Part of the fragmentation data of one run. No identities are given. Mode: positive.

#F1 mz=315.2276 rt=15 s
#Mass|abundance
315.224|100
282.264|22
275.855|18
266.034|24
246.865|7
221.224|16
214.926|17

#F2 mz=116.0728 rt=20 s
#Mass|abundance
116.069|82
114.061|100
114.020|43
113.961|42
113.937|42
103.135|51

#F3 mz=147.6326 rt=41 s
#Mass|abundance
142.904|19
141.137|45
138.119|44
135.103|49
131.999|38
130.001|38
129.114|100
128.953|40
124.113|37
121.000|28
120.112|51
116.108|12
111.111|34
110.976|38
100.092|29

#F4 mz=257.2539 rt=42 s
#Mass|abundance
254.969|27
249.772|12
239.161|82
239.045|59
237.025|22
229.116|55
216.145|65
197.951|65
195.951|80
195.915|100
195.092|76
187.926|47
165.900|61
157.929|39
125.983|84

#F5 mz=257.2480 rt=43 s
#Mass|abundance
257.244|100
255.220|11
255.122|36
236.945|21
228.105|5
227.034|27
217.114|24
212.027|21
201.190|17
200.164|4
195.003|9
193.123|18
187.171|24
167.924|14
139.107|7
135.145|16
132.083|15
129.104|21
124.138|16
123.042|21
90.947|19

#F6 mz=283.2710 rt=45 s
#Mass|abundance
281.162|55
265.252|79
265.220|59
247.240|62
238.107|55
231.003|66
225.220|69
194.975|59
187.174|34
167.919|100
167.138|84
163.149|71
153.125|52

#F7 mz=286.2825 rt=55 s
#Mass|abundance
286.279|55
269.885|40
267.269|76
248.992|71
240.157|56
229.217|68
229.032|35
228.993|42
199.000|64
195.242|56
187.171|71
165.829|92
162.857|26
161.946|23
158.876|60
149.139|100
125.097|69

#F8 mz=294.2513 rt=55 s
#Mass|abundance
294.250|17
274.217|18
251.963|8
208.935|9
181.125|15
175.143|22
161.138|18
160.163|17
160.133|100
155.104|16
142.123|19
127.151|17
122.119|16

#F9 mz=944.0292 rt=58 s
#Mass|abundance
924.431|80
906.020|56
890.595|69
808.637|63
804.065|47
775.448|54
773.316|100
770.739|37
761.930|47
759.378|30
757.421|17
752.702|63
631.026|44
588.755|68
572.890|30
522.073|76
436.902|68
402.954|58
383.874|54
379.291|37
375.190|54
327.219|78

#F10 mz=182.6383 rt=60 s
#Mass|abundance
181.020|15
180.113|15
160.977|11
151.156|6
144.129|10
144.003|17
143.149|15
142.077|9
141.957|100
140.953|14
139.976|11
139.088|19
135.006|13
128.980|15
125.982|18
123.113|17
114.955|13
109.104|14
100.938|19
98.966|15
91.872|7

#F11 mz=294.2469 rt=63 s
#Mass|abundance
294.243|74
285.812|27
278.189|35
274.224|25
259.229|37
256.978|24
252.877|26
249.020|30
235.181|28
235.040|23
234.818|18
232.257|8
206.943|30
205.997|28
201.862|35
188.947|30
179.977|22
177.986|18
161.893|7
161.137|24
160.133|100
142.134|36
142.020|33
128.984|39
117.903|27
102.088|34
99.107|39

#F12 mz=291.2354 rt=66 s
#Mass|abundance
289.139|18
289.112|12
275.230|20
273.247|7
273.216|47
271.272|22
252.999|27
245.188|17
161.134|16
160.134|100
159.848|18
159.808|12
158.199|13
153.894|17
142.023|23
101.064|27

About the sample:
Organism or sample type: Homo sapiens
Mass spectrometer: maXis
Preparation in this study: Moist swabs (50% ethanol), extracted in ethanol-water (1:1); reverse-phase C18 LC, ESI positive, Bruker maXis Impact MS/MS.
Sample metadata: method: electrospray ionization (positive), C18 reverse phase, maXis Impact; extract: ethanol-water (1:1); material: skin swab; clinical group: healthy
Data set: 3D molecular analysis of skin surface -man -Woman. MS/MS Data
